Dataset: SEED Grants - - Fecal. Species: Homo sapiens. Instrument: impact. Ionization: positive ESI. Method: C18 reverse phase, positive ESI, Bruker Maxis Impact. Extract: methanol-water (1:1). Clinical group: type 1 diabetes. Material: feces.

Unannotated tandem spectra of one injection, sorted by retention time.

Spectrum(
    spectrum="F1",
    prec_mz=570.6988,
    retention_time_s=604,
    mz=[570.6984, 158.9599, 447.2788, 538.2672, 226.9434, 563.3626, 389.2381, 505.3236],
    intensity=[10000, 114, 98, 94, 77, 61, 55, 51]
)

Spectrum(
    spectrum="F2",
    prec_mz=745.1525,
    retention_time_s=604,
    mz=[745.1530, 743.1440, 743.3939, 742.8963, 743.6490, 731.3911, 741.7980, 731.1870, 741.4650, 742.1310, 730.9916, 731.5865, 725.4678, 742.4694, 725.8089, 722.3835, 726.1441, 467.2891, 226.9436, 710.1276, 704.9736, 714.3785, 743.0646, 704.7698, 731.7827, 525.3345, 722.7800, 687.3646, 743.0008, 732.1414, 722.5905, 732.3971, 380.2394],
    intensity=[10000, 1752, 1550, 1315, 889, 720, 520, 507, 399, 393, 334, 326, 316, 309, 306, 293, 257, 196, 184, 182, 176, 171, 169, 165, 157, 155, 154, 153, 150, 148, 145, 142, 141]
)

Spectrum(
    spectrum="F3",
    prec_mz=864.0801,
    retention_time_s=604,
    mz=[447.2761, 505.3188, 563.3585, 389.2383, 679.4334, 233.1669, 175.1278, 621.3969, 117.0876, 186.1192, 795.5115, 737.4778, 331.1963, 157.0976, 157.1171, 99.0779, 448.2806, 115.0734, 215.1396, 830.0276, 829.5206, 506.3164, 244.1572, 738.4852, 619.3832, 853.5578, 564.3586, 680.4468, 87.0411, 861.2461, 313.1888, 622.3967, 861.9020, 177.1116, 226.9436, 677.4156],
    intensity=[10000, 7693, 7283, 6991, 6460, 5292, 4996, 4935, 4886, 4716, 4311, 3755, 3404, 3098, 2668, 2662, 2632, 2536, 2522, 2508, 2399, 2289, 2283, 2247, 2115, 2019, 2012, 1918, 1765, 1743, 1729, 1560, 1524, 1437, 1378, 1341]
)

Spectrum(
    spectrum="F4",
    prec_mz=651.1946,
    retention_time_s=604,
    mz=[337.0928, 648.3384, 338.0955, 642.5038, 649.6771, 648.8422, 634.5390, 634.3397, 642.6731, 649.3345, 649.0807, 634.1381, 634.7402, 627.8340, 648.7412, 144.0734, 642.8420, 627.9989, 649.4065, 642.3396, 643.1755, 632.8314, 628.1621, 648.4280, 625.5295, 643.3480, 627.6566, 226.9443, 210.1080],
    intensity=[10000, 3110, 2715, 2225, 1996, 1526, 1427, 1416, 1313, 1118, 1043, 1029, 987, 936, 858, 850, 847, 753, 708, 620, 603, 585, 573, 573, 515, 472, 464, 462, 458]
)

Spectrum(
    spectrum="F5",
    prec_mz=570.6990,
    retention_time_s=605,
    mz=[570.6988, 158.9586, 226.9453, 447.2816, 90.9761, 505.3265, 389.2461, 287.1866, 569.1334],
    intensity=[10000, 114, 103, 90, 72, 68, 66, 56, 56]
)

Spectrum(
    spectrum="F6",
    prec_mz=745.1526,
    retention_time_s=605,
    mz=[745.1528, 743.1459, 743.4004, 742.8940, 743.6458, 731.1904, 731.3890, 741.7985, 730.9868, 731.5969, 725.8132, 742.4790, 742.1325, 731.7937, 741.4624, 704.7775, 722.5839, 725.4716, 722.3883, 743.4788, 731.8877, 704.9707, 467.2918, 710.1259, 726.1390, 732.3925, 737.4644, 447.2813, 226.9482, 438.2749, 496.3154, 409.2493],
    intensity=[10000, 1575, 1232, 944, 683, 526, 450, 409, 347, 291, 278, 267, 231, 224, 216, 213, 204, 187, 185, 184, 177, 160, 158, 158, 145, 140, 136, 129, 125, 124, 124, 123]
)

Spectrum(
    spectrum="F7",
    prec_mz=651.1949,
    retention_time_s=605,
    mz=[337.0938, 648.3398, 338.0972, 648.8423, 642.6716, 634.3361, 634.5400, 634.1338, 642.5068, 634.7354, 642.8425, 649.6766, 649.3410, 648.4340, 648.7431, 625.5307, 166.0854, 649.0806, 634.9437, 642.3342, 649.4012, 633.0790, 628.1664, 627.8297, 625.7347, 642.9500, 628.0040, 627.6650],
    intensity=[10000, 3196, 2428, 1876, 1580, 1443, 1431, 1411, 1333, 1304, 1172, 1140, 1023, 887, 850, 772, 738, 728, 684, 671, 609, 605, 589, 527, 482, 479, 453, 430]
)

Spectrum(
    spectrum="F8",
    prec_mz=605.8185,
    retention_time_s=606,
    mz=[604.3137, 605.8138, 590.1091, 590.3157, 265.9541, 590.7125, 598.6620, 129.9841, 603.4057, 133.0801, 166.0867, 602.3127, 352.8278, 590.5081, 158.9617, 365.1207, 226.9421, 598.4928],
    intensity=[10000, 3418, 2053, 1981, 1760, 1731, 1638, 1473, 1223, 1130, 1116, 1102, 1087, 1073, 1023, 937, 916, 916]
)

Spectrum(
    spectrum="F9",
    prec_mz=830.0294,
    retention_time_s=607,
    mz=[830.0311, 828.0420, 828.4484, 828.2480, 226.9451, 809.6852, 805.1732, 827.8378, 216.9153, 809.4355, 803.5272, 819.4452, 352.8844, 801.6287, 117.0877, 809.1793, 805.5057, 420.8643, 803.2024, 795.5010, 448.2820, 827.5626, 362.9141, 805.8392, 810.0011, 447.2717, 801.8334],
    intensity=[10000, 914, 885, 698, 625, 386, 364, 341, 336, 286, 282, 245, 235, 227, 220, 214, 206, 198, 190, 182, 163, 156, 154, 154, 148, 146, 145]
)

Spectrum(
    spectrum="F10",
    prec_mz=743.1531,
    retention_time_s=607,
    mz=[740.1964, 739.9947, 739.7950, 740.3948, 740.5981, 743.1458, 731.1868, 713.7842, 740.8016, 741.4691, 713.5842, 731.3939, 740.4689, 713.9814, 730.9878, 713.3784, 731.5838, 740.7208, 740.9854, 731.7928, 714.1797, 467.2903, 741.1912, 737.4791, 704.7668, 438.2733, 695.9605, 725.8097, 447.2791, 714.3882, 554.3592],
    intensity=[10000, 9834, 5776, 5649, 3774, 3611, 2017, 1990, 1859, 1667, 1509, 1454, 1137, 1111, 1094, 1060, 917, 863, 786, 766, 751, 714, 676, 645, 641, 610, 606, 602, 565, 552, 544]
)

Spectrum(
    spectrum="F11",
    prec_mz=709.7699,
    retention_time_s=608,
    mz=[695.9711, 696.1704, 707.4589, 365.1220, 696.3724, 695.7734, 687.1723, 707.7798, 696.5779, 686.7021, 686.5352, 707.1108, 687.3546, 687.5665, 669.7560, 701.3706, 678.5689, 669.5566, 686.9631, 706.7846, 696.7688, 701.2043, 701.5386, 689.6877, 133.0816, 669.9572],
    intensity=[10000, 7514, 7481, 6004, 5982, 5508, 2662, 2644, 2582, 2335, 2077, 1943, 1611, 1567, 1500, 1449, 1420, 1415, 1365, 1331, 1319, 1314, 1297, 1280, 1269, 1269]
)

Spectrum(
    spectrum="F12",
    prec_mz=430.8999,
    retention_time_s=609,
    mz=[165.0870, 158.9596, 90.9746, 226.9459, 429.3050, 205.1181, 429.3592, 191.1022, 177.0870, 163.1091, 149.0927, 166.0885, 219.1313, 428.2140, 233.1444, 175.1087, 135.0792, 161.0150, 261.1776, 373.2964, 206.1200, 303.2228, 95.0837, 189.1246, 224.0230, 220.1366, 235.1571],
    intensity=[10000, 6992, 5327, 3542, 1902, 1567, 1447, 1271, 1210, 1201, 1187, 919, 798, 798, 677, 622, 617, 580, 552, 482, 468, 468, 454, 436, 431, 408, 403]
)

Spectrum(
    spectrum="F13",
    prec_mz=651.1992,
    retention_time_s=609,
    mz=[337.0944, 648.3422, 338.0986, 648.8449, 634.3392, 634.5408, 649.6700, 642.5052, 642.8403, 628.0004, 642.6802, 634.7383, 634.1329, 649.3395, 628.1666, 625.5316],
    intensity=[10000, 2556, 1949, 1621, 1493, 1199, 1186, 931, 776, 755, 694, 679, 642, 590, 476, 458]
)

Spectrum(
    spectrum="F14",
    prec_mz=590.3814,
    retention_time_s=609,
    mz=[590.3806, 587.5302, 586.9766, 587.3102, 588.5247, 226.9456, 588.8109, 570.6992, 457.3126, 587.6430, 142.9362, 90.9744, 588.3937, 581.5161],
    intensity=[10000, 1122, 1088, 690, 433, 398, 314, 300, 281, 275, 264, 223, 218, 212]
)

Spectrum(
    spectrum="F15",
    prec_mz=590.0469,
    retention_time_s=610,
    mz=[590.0463, 587.5268, 586.9773, 586.6392, 587.3089, 587.6442, 588.5334, 90.9758, 142.9330, 166.0863, 226.9449, 576.4780, 505.3242, 158.9577],
    intensity=[10000, 936, 734, 563, 561, 396, 342, 256, 248, 245, 221, 208, 205, 168]
)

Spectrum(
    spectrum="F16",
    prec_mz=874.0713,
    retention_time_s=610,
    mz=[874.0750, 872.5630, 844.5529, 845.0560, 845.5600, 226.9449, 505.3192, 679.4368, 621.3957, 563.3627, 854.2112, 447.2771, 795.5101, 872.4875, 853.4656, 853.5449, 872.2304, 389.2384, 872.0692, 737.4673, 871.5615, 853.7121, 871.8804, 175.1298],
    intensity=[10000, 460, 404, 297, 141, 128, 112, 103, 98, 96, 96, 93, 89, 89, 85, 82, 80, 79, 74, 72, 71, 63, 62, 58]
)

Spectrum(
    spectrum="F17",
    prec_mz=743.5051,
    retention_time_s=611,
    mz=[740.1974, 739.9954, 740.3988, 740.5925, 739.7973, 731.1897, 713.7820, 731.3891, 713.5836, 731.5887, 740.4670, 730.9874, 740.7971, 713.9809, 740.9975, 713.3776, 496.8162, 704.9782, 741.4573, 714.1801, 467.2904, 226.9456, 525.3347, 409.2506, 704.7810, 731.7910, 714.3855, 737.4708, 740.7146],
    intensity=[10000, 8433, 8345, 4771, 3748, 3601, 1986, 1901, 1704, 1663, 1649, 1581, 1439, 1437, 1225, 969, 929, 890, 876, 845, 843, 773, 768, 740, 708, 692, 676, 673, 648]
)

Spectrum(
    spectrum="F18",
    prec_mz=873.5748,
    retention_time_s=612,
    mz=[873.5747, 505.3174, 563.3607, 621.3988, 679.4381, 389.2378, 175.1275, 117.0874, 844.5555, 447.2784],
    intensity=[10000, 90, 79, 78, 77, 70, 69, 66, 65, 59]
)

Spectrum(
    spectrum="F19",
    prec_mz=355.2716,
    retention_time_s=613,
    mz=[355.2728, 90.9742, 158.9620, 80.9464],
    intensity=[10000, 1222, 836, 564]
)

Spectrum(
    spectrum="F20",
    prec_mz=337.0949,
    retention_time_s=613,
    mz=[337.0960, 335.1702, 267.1474],
    intensity=[10000, 1169, 407]
)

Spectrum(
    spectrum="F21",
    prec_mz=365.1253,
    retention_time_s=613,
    mz=[365.1248, 90.9749, 158.9608, 226.9451, 243.0957, 184.8829],
    intensity=[10000, 7593, 4944, 1588, 565, 517]
)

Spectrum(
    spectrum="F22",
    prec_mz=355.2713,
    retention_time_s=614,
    mz=[355.2721, 90.9744, 80.9446, 216.9189, 158.9617, 226.9478],
    intensity=[10000, 1951, 980, 735, 721, 523]
)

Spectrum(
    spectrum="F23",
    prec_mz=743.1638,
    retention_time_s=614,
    mz=[739.9963, 740.1999, 740.4008, 739.7953, 740.5962, 731.1913, 740.8035, 713.5826, 731.5927, 740.4711, 713.7831, 731.3923, 730.9930, 713.9805, 467.2935, 409.2521, 438.2759, 525.8373, 741.4584, 740.9895, 737.4711, 741.1316, 741.2066, 525.3307, 226.9477, 496.3172, 713.3718, 740.7250, 447.2789, 467.7987, 496.8106],
    intensity=[10000, 9697, 7671, 6104, 4194, 2786, 2634, 2581, 2306, 2252, 2198, 1967, 1866, 1521, 1296, 1261, 1148, 1097, 995, 944, 933, 897, 895, 872, 823, 806, 806, 800, 772, 770, 762]
)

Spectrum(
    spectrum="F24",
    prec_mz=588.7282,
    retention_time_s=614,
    mz=[586.9775, 586.6465, 586.5472, 389.2336, 447.2793, 563.3674, 505.3185, 519.2505, 158.9621, 467.2997, 409.2556],
    intensity=[10000, 9048, 3679, 3567, 3286, 3188, 2644, 2573, 2378, 2350, 2252]
)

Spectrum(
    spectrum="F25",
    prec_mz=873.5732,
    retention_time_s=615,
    mz=[873.5731, 621.3978, 679.4370, 389.2382, 505.3168, 563.3597, 447.2784],
    intensity=[10000, 75, 64, 60, 58, 58, 51]
)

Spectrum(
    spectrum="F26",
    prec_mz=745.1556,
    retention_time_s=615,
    mz=[745.1542, 743.1494, 743.3977, 742.9001, 743.6481, 731.1924, 731.3985, 731.5940, 730.9899, 438.2689, 496.3132, 447.2800, 525.3334, 583.3748, 467.2946, 704.9789, 186.1201, 554.3479, 409.2551, 737.4772, 525.8350, 679.4330, 438.7738, 722.5883, 731.7954, 563.3542, 265.9542, 496.8157, 732.3885, 380.2336, 722.3795],
    intensity=[10000, 488, 387, 347, 318, 199, 155, 143, 124, 117, 109, 104, 100, 89, 84, 81, 80, 79, 79, 77, 75, 72, 71, 71, 68, 68, 66, 65, 63, 61, 60]
)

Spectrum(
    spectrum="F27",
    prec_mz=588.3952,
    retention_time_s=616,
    mz=[586.6401, 447.2762, 389.2395, 226.9462, 505.3181, 563.3560, 586.5485, 331.2024, 129.9802],
    intensity=[10000, 8345, 5843, 5666, 5119, 5042, 4554, 4238, 3614]
)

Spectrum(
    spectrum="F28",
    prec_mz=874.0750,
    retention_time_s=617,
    mz=[874.0763, 872.5674, 621.4004, 447.2769, 563.3571, 679.4411],
    intensity=[10000, 208, 72, 68, 67, 64]
)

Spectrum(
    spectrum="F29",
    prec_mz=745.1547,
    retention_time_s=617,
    mz=[745.1556, 743.3977, 743.1456, 742.8987, 743.6473, 438.2756, 731.1934, 731.3934, 730.9900, 409.2575, 737.4800, 722.3945, 467.2939, 447.2766, 525.3375, 731.5953, 741.4708, 496.3146, 389.2367, 679.4416, 380.2313, 117.0876, 467.7953, 583.3760, 722.7908, 731.7960, 554.3542, 704.7849, 731.9969],
    intensity=[10000, 454, 438, 320, 221, 177, 146, 132, 105, 105, 97, 93, 92, 91, 89, 87, 77, 75, 69, 63, 62, 60, 60, 60, 59, 59, 58, 57, 57]
)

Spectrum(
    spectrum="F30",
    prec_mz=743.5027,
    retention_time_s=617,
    mz=[740.2000, 739.9980, 740.3995, 740.5999, 739.7975, 740.7996, 731.3908, 713.7863, 713.5807, 731.1946, 740.4646, 713.9828, 740.9928, 730.9924, 409.2558, 731.5935, 467.2929, 713.3802, 740.7164, 741.2036, 741.1339, 741.8046, 741.4723, 447.2775, 226.9452, 731.7915, 438.2748, 714.1848, 554.3555, 380.2352],
    intensity=[10000, 6938, 6465, 4167, 3843, 3477, 2277, 2002, 1832, 1823, 1556, 1300, 1232, 1196, 1194, 1078, 1046, 1038, 1008, 928, 864, 845, 829, 812, 805, 782, 770, 770, 768, 756]
)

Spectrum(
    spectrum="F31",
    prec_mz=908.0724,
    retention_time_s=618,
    mz=[873.5764, 874.0764, 874.5784, 875.0803, 875.5829, 226.9444],
    intensity=[10000, 8584, 4001, 1919, 698, 618]
)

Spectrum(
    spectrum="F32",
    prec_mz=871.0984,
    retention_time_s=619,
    mz=[563.3578, 505.3200, 679.4365, 621.3967, 447.2794, 795.5159, 389.2382, 737.4788, 186.1191, 117.0876, 853.5576, 157.0996, 868.5438, 157.1169, 680.4440, 564.3585, 99.0784, 868.4644, 738.4836, 869.2197, 215.1401, 622.4023, 796.5220, 868.8830, 233.1683, 175.1308],
    intensity=[10000, 9336, 8613, 8086, 7461, 7134, 7031, 6743, 5835, 5591, 5391, 5107, 5083, 4028, 3848, 3552, 3540, 2971, 2959, 2939, 2822, 2749, 2749, 2527, 2473, 2452]
)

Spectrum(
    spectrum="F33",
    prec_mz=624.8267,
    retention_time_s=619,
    mz=[622.0097, 623.0105, 226.9458, 539.9866, 613.3303, 216.9175, 622.3349, 158.9618, 607.9242, 613.4966, 621.3965, 613.1671, 608.1254],
    intensity=[10000, 1665, 1420, 988, 914, 856, 719, 703, 671, 469, 465, 454, 407]
)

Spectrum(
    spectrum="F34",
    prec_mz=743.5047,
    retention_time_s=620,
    mz=[740.2012, 740.4001, 739.9972, 740.6045, 739.7975, 731.1977, 740.8033, 741.4661, 713.7849, 731.3948, 713.5833, 713.9854, 730.9930, 438.2744, 741.2015, 496.3136, 740.4613, 741.1290, 740.7053, 741.0009, 737.4835, 741.8036, 409.2577, 265.9542, 731.5915, 731.8016, 467.2978, 704.9789],
    intensity=[10000, 7725, 7070, 4133, 3093, 3025, 2462, 2438, 2372, 2267, 1927, 1925, 1920, 1747, 1593, 1522, 1504, 1393, 1230, 1212, 1197, 1126, 1118, 1108, 1027, 997, 953, 867]
)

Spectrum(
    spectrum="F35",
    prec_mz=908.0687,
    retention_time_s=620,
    mz=[873.5762, 874.0770, 874.5791, 875.0836, 226.9451, 875.5811, 904.0992, 904.5998, 362.9127, 430.9001],
    intensity=[10000, 8931, 4612, 2045, 864, 781, 601, 489, 488, 446]
)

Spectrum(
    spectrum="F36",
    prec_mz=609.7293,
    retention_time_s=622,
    mz=[609.7267, 590.0488, 607.9211, 608.1256, 607.7220, 590.3814, 471.3279, 226.9454, 590.7164, 599.3184, 598.9158, 599.1154, 586.6412, 606.3239, 598.8186, 598.4858, 166.0883, 598.6515, 158.9603, 598.3066, 591.1483],
    intensity=[10000, 1266, 1231, 1019, 925, 664, 644, 406, 379, 358, 347, 285, 284, 279, 255, 246, 243, 234, 227, 220, 214]
)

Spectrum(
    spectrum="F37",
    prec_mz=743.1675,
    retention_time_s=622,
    mz=[739.9961, 740.2015, 740.3970, 739.7961, 740.6003, 740.8046, 741.4656, 713.7873, 731.3924, 731.1901, 741.2037, 741.1320, 730.9982, 740.9844, 740.4681, 713.5818, 438.2739, 740.7183, 731.5932, 467.2957, 409.2577, 713.9821, 438.7799, 525.3409, 496.3180, 226.9444, 467.7989, 731.9941, 713.3889],
    intensity=[10000, 9507, 6348, 4622, 4541, 3259, 2788, 2330, 2269, 2144, 2090, 1913, 1895, 1721, 1683, 1674, 1644, 1644, 1533, 1351, 1349, 1177, 1138, 1111, 1100, 1098, 1082, 987, 947]
)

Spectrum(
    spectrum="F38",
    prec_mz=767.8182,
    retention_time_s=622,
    mz=[745.1555, 744.8218, 745.4901, 745.8247, 765.1609, 765.4138, 764.9098, 226.9454, 766.2098, 765.6636, 746.1584, 766.1729, 764.5027, 739.9993, 765.9061, 765.8182, 740.1981, 764.8321, 765.4950, 757.6055, 740.4015, 739.7946, 158.9603, 746.4825, 697.4592, 731.4040, 764.1711, 757.8039],
    intensity=[10000, 9316, 6885, 4094, 3958, 3389, 2603, 2268, 1820, 1803, 1436, 1316, 916, 889, 835, 791, 702, 669, 621, 562, 556, 511, 493, 471, 443, 413, 411, 401]
)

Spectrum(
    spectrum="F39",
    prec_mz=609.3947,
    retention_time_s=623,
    mz=[609.3948, 607.7208, 471.3280, 590.0452, 605.9906, 598.6566, 606.1593, 590.3804, 598.4846, 599.1183, 605.8220, 598.9206, 226.9448, 200.9489, 599.3198, 158.9629],
    intensity=[10000, 569, 300, 271, 251, 239, 232, 208, 208, 173, 161, 115, 109, 105, 100, 98]
)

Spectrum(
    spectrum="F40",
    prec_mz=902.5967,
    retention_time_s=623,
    mz=[902.5952, 873.5785, 226.9466, 874.0791, 874.5764, 900.9193, 362.9172, 900.5998, 621.4020, 99.0758, 175.1310, 90.9727, 158.9610, 875.0823, 737.4788, 880.5788, 563.3591, 679.4319, 886.2211, 900.2086, 564.3687, 117.0895],
    intensity=[10000, 638, 433, 380, 172, 148, 138, 105, 96, 87, 79, 78, 75, 63, 62, 62, 60, 55, 54, 54, 54, 51]
)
